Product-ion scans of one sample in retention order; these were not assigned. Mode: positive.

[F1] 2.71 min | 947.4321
387.189  141
442.186  106
603.296  280
630.265  137
695.288  162
713.306  112
731.319  520
732.316  276
929.452  105
947.430  999

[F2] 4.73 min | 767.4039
211.138  276
344.173  973
360.180  573
409.199  467
473.257  380
496.296  467
508.262  671
509.264  395
585.308  336
607.329  999

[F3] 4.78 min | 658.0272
173.123  218
212.137  206
245.107  999
246.110  299
259.175  174
261.121  188
376.189  180
455.250  170
474.279  196
583.318  299

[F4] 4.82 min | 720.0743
182.039  156
279.165  214
324.177  166
376.218  226
395.264  198
455.248  162
473.268  999
474.271  494
639.343  228
653.352  566

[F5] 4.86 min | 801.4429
146.193  135
175.031  220
244.121  174
263.138  144
360.188  999
361.196  185
409.238  150
431.700  181
459.252  128
684.394  142

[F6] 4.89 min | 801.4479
81.105  200
230.112  183
263.137  289
350.146  198
358.950  242
360.194  999
361.193  643
459.251  255
460.253  193
729.816  180

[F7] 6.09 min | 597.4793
176.040  180
237.052  185
296.023  225
310.235  999
311.238  280
434.110  183
437.198  313
438.188  190
468.170  169
585.245  173

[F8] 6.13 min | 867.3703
99.993  34
250.922  40
437.197  53
438.195  48
453.167  999
454.168  401
455.168  140
518.803  37
519.813  35
831.056  44

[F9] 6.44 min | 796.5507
117.091  610
353.992  337
463.520  374
602.546  305
610.988  300
615.261  310
665.076  363
677.427  300
734.427  353
796.546  999

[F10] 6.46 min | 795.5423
117.078  89
117.093  100
175.032  85
366.770  98
455.411  83
542.310  90
624.268  101
636.551  96
785.781  96
795.545  999

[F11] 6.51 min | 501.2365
317.141  280
318.151  246
335.151  812
335.194  133
336.156  134
353.118  107
353.165  504
409.186  999
410.190  188
461.212  98

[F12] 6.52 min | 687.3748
172.104  121
301.173  127
317.137  131
323.150  147
335.152  565
353.166  173
409.188  999
410.190  290
549.484  145
596.335  139

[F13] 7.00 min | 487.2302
115.005  104
133.089  113
143.934  107
211.100  116
216.120  97
222.055  105
229.141  105
292.182  123
292.998  100
487.230  999

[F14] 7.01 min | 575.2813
131.003  112
133.087  129
163.117  120
176.072  111
403.171  120
419.173  116
455.328  136
487.233  170
518.110  136
575.282  999

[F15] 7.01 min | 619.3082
68.043  119
132.098  126
193.138  142
248.084  159
260.166  145
304.980  145
349.091  134
528.858  124
563.309  136
619.308  999

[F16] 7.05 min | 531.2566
168.047  104
177.137  104
255.103  108
265.105  119
304.165  114
411.302  255
412.312  132
455.199  104
470.178  106
531.257  999

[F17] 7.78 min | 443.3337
129.108  137
141.169  119
165.089  318
176.065  139
192.142  115
260.963  119
318.135  139
341.199  117
416.257  113
443.330  999

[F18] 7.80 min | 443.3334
102.091  107
118.076  102
145.105  100
226.956  92
237.905  90
299.135  109
301.215  113
304.037  92
365.151  119
443.334  999

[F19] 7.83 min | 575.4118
70.963  118
149.020  138
151.007  140
177.113  138
251.096  134
429.118  118
530.034  131
569.873  118
573.352  174
575.414  999

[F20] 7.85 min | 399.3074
121.100  136
132.101  130
145.047  145
157.078  127
171.132  123
184.075  136
228.137  142
276.122  127
343.218  136
399.306  999

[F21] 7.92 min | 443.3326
149.010  121
179.108  98
179.825  94
183.164  112
212.063  112
214.991  102
371.246  107
382.915  107
415.814  105
443.330  999

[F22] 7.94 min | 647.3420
137.075  149
173.094  173
174.086  155
184.071  282
257.100  195
405.225  149
453.461  195
467.354  146
605.042  155
647.333  999

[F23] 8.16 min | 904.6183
87.042  395
87.062  204
175.042  185
177.076  182
204.127  280
252.225  188
299.251  194
325.274  999
326.272  191
904.609  330

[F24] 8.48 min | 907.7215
118.085  51
250.976  51
321.925  53
444.368  52
465.354  999
465.446  80
466.357  343
467.360  120
470.855  53
662.383  54

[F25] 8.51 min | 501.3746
123.084  85
149.056  97
162.013  100
184.180  100
301.202  78
325.833  85
452.325  91
457.274  91
465.356  140
501.377  999

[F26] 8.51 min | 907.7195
97.065  129
164.930  130
243.295  134
313.271  120
326.285  123
465.355  999
466.363  254
557.179  130
679.422  156
713.409  120

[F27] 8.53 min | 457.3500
125.128  80
133.053  80
148.925  69
184.928  84
197.805  83
218.219  80
253.078  97
254.072  72
267.152  77
457.349  999

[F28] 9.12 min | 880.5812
238.052  145
353.182  175
491.300  150
549.484  220
577.518  999
578.527  435
579.529  213
712.488  197
808.631  143
845.567  143

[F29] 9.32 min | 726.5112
120.968  119
164.014  147
369.792  92
595.594  98
685.438  999
685.544  108
686.438  676
687.443  313
724.421  102
726.508  233

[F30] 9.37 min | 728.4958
164.007  93
186.127  89
233.177  109
591.531  143
685.433  999
686.439  494
686.500  76
687.431  155
726.507  115
728.500  97

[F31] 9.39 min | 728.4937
164.006  76
186.121  104
244.161  89
591.529  84
685.429  999
686.438  583
686.533  66
687.442  225
688.446  96
726.506  85

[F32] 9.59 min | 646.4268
223.096  148
234.153  185
262.142  146
281.165  148
378.122  122
474.280  129
477.311  139
508.370  115
586.405  263
646.429  999

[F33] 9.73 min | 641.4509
245.126  235
280.152  230
298.162  200
317.198  222
380.290  203
477.322  999
478.322  686
500.358  280
639.427  342
641.453  745

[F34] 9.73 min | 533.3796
153.127  127
169.102  149
195.100  137
201.129  129
204.134  156
282.074  139
339.278  151
530.391  132
531.379  249
533.378  999

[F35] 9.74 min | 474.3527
118.998  120
125.057  187
153.051  144
159.188  126
197.076  128
362.231  254
417.295  122
471.334  435
472.337  148
474.354  999

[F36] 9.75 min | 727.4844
343.194  60
363.213  51
383.254  52
388.246  89
564.503  53
589.513  57
685.434  999
686.438  540
686.561  76
687.443  133

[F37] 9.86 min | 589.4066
150.024  133
151.148  135
155.084  133
199.129  999
388.158  137
413.263  251
434.289  127
455.318  127
587.548  223
587.606  139

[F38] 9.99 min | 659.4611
169.048  123
223.142  188
333.142  153
335.189  148
466.333  138
547.328  255
577.452  157
599.440  224
600.443  212
659.459  999

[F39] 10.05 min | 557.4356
117.098  103
132.100  88
209.112  103
271.124  108
283.267  97
363.356  87
457.293  100
531.481  93
554.442  140
557.438  999

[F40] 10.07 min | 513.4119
89.078  30
137.098  31
256.267  75
283.263  98
284.258  33
333.150  28
336.808  39
397.796  35
457.282  38
513.412  999

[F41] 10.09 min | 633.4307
195.103  113
221.174  109
247.205  109
351.312  113
373.240  128
405.223  320
461.323  208
574.433  121
631.388  162
633.429  999

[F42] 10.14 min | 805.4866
117.091  166
149.058  181
186.125  183
415.174  999
416.185  185
471.235  368
527.300  506
563.226  181
619.288  260
731.408  205

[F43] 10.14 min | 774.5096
184.070  172
249.106  133
288.151  162
289.169  128
577.518  132
631.565  163
632.569  177
636.482  126
748.524  125
774.514  999

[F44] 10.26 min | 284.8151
130.068  132
146.060  277
147.066  327
175.063  749
176.062  137
186.028  102
186.056  999
188.070  289
200.071  239
202.084  216

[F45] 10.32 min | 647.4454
87.045  151
155.020  143
155.102  162
201.121  151
206.876  140
312.962  138
391.188  138
475.336  233
645.547  173
647.445  999

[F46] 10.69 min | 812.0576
87.042  999
145.087  668
203.129  668
229.143  722
235.166  406
258.160  564
258.209  361
345.206  376
425.265  371
679.522  351

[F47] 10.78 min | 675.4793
169.123  50
209.118  71
260.162  70
398.261  53
419.242  160
489.351  70
490.355  41
503.373  90
673.534  41
675.479  999

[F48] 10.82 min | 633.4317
242.851  120
409.192  173
429.782  124
521.316  145
522.309  147
523.320  216
523.397  118
524.318  120
631.413  141
633.429  999

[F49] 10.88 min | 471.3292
154.115  88
164.920  107
175.038  93
206.910  91
243.158  84
283.802  112
405.005  100
417.263  91
469.340  286
471.327  999

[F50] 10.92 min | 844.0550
145.083  322
157.121  363
200.119  469
229.138  999
287.180  413
319.206  621
545.393  254
553.392  666
841.578  288
844.057  938

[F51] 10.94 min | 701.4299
136.067  91
176.067  89
200.121  85
313.178  123
530.397  109
553.380  141
563.510  107
698.485  107
699.458  143
701.432  999

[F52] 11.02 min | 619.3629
87.043  148
141.041  155
299.314  145
313.178  420
553.384  148
616.516  148
616.594  148
617.503  173
617.588  224
619.368  999

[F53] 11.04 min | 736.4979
108.976  666
116.076  754
164.008  666
391.273  999
597.486  745
647.419  833
732.519  815
733.477  929
733.978  885
734.519  833

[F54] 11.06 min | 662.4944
118.972  143
234.182  137
337.159  128
345.206  178
523.469  143
524.479  134
550.373  249
551.378  178
659.593  150
662.495  999

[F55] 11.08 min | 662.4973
101.071  103
177.111  124
296.196  99
308.177  105
420.318  191
523.464  213
550.373  141
651.887  108
660.508  117
662.495  999

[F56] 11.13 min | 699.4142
101.093  179
175.034  138
182.891  145
235.169  192
349.041  151
400.944  167
504.323  145
530.324  145
696.961  172
699.414  999

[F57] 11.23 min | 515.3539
176.067  261
178.901  157
231.053  157
256.261  371
257.266  284
283.260  428
470.316  179
512.504  270
513.504  183
515.353  999

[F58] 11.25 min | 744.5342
195.001  58
216.919  58
251.090  104
262.150  81
308.149  102
633.420  60
684.515  95
685.513  64
742.523  72
744.536  999

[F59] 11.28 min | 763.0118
158.963  492
205.132  421
316.722  395
703.530  411
733.228  436
759.178  390
759.567  999
760.526  563
760.570  548
763.011  492

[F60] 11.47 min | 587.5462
90.976  70
158.967  64
173.020  72
280.876  69
296.986  70
324.982  76
329.261  72
380.239  67
585.528  70
587.544  999

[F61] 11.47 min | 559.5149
101.095  125
140.975  119
216.919  102
226.952  108
230.983  108
288.196  108
288.986  131
308.811  104
557.417  108
559.517  999

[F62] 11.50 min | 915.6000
216.919  248
226.950  179
304.949  173
355.176  194
507.393  182
552.500  272
644.648  173
733.125  176
808.100  182
915.597  999

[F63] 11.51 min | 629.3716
115.087  100
162.057  113
201.127  101
226.989  116
287.998  109
315.192  112
352.305  101
371.385  115
626.432  149
629.376  999

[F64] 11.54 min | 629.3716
171.068  107
216.922  182
226.949  195
267.906  112
371.154  116
401.134  109
497.266  111
536.844  116
627.355  147
629.372  999

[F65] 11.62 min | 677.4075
137.063  212
177.087  176
314.095  182
335.233  209
370.404  179
456.503  188
487.202  179
545.000  173
675.558  391
677.410  999

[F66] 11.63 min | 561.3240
175.035  127
226.956  181
270.977  161
293.090  141
412.202  127
461.259  143
503.268  129
559.382  902
559.512  999
561.325  639

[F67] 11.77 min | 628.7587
200.127  228
233.185  286
273.186  339
296.994  208
351.294  511
355.251  273
369.312  329
399.258  260
468.745  215
586.435  999

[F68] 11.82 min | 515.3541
162.054  141
187.014  129
212.108  158
213.029  129
243.938  133
252.883  179
256.264  129
283.265  150
381.806  177
515.360  999

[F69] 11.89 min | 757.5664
200.127  138
226.949  211
305.171  138
312.227  163
388.867  173
431.250  144
553.375  140
645.448  155
755.239  153
757.567  999

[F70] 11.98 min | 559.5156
90.974  130
158.960  205
162.051  150
216.921  152
226.951  216
255.056  141
258.098  143
387.179  132
417.231  132
559.519  999

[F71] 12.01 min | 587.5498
90.975  130
125.135  171
162.996  166
189.028  154
199.964  140
226.951  132
243.941  127
383.162  169
451.114  130
587.549  999

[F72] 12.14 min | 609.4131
135.002  200
173.144  128
174.050  124
176.065  217
258.158  124
323.308  134
325.299  140
370.214  126
582.539  132
609.412  999

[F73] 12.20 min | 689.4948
261.326  133
280.997  117
319.051  111
434.290  113
502.895  136
577.368  329
578.365  120
685.426  179
687.462  134
689.493  999

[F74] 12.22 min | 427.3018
74.015  122
149.100  131
158.960  127
184.886  145
299.114  147
357.123  127
381.253  134
409.017  101
421.677  94
427.301  999

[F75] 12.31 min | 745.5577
155.099  157
167.030  138
195.002  260
210.042  135
258.064  144
343.229  135
379.918  140
701.426  180
702.438  161
745.560  999

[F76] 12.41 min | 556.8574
90.984  446
135.002  815
216.924  999
226.952  872
272.192  432
298.026  475
327.195  446
396.026  468
418.990  581
553.846  942

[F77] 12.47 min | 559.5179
80.948  137
90.974  156
132.984  141
154.961  144
162.051  158
226.947  243
314.871  137
388.695  191
515.320  271
559.518  999

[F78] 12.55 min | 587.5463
120.007  96
146.019  98
216.928  177
244.077  104
248.886  189
270.970  104
383.269  106
437.198  116
457.335  113
587.545  999

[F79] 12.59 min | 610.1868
149.044  211
221.084  373
239.093  277
281.049  180
285.010  525
299.062  360
300.062  172
355.070  999
356.071  189
357.070  176

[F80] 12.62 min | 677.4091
162.048  137
176.069  183
216.921  222
226.956  162
273.914  148
305.027  152
369.717  140
538.592  152
675.555  174
677.411  999

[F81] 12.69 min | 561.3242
90.978  173
135.008  137
141.994  121
254.975  115
371.296  111
533.730  113
559.381  535
559.441  147
559.515  999
561.323  704

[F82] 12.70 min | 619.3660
90.974  136
109.111  145
147.078  152
158.960  141
242.849  148
573.081  201
616.585  192
617.405  268
617.491  177
619.365  999

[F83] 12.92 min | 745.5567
200.121  132
203.124  119
229.168  126
244.164  119
495.260  125
537.391  134
633.430  153
663.436  149
685.430  162
745.554  999

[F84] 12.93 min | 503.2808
80.950  222
214.013  197
227.123  184
302.220  200
322.126  206
323.948  197
399.232  287
457.270  300
501.364  187
503.282  999

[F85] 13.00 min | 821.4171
156.079  108
156.138  92
185.159  97
334.133  102
362.934  113
383.124  96
685.438  999
686.439  747
687.451  113
819.658  120

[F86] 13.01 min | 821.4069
117.102  108
165.111  91
677.742  96
685.429  999
685.537  177
686.435  499
687.443  128
688.437  120
818.651  98
819.668  119

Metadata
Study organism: Homo sapiens
Mass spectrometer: maXis
Preparation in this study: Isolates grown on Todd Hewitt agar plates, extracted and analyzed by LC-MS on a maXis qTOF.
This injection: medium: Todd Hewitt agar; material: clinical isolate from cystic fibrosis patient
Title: CF Strains Todd Hewitt Agar
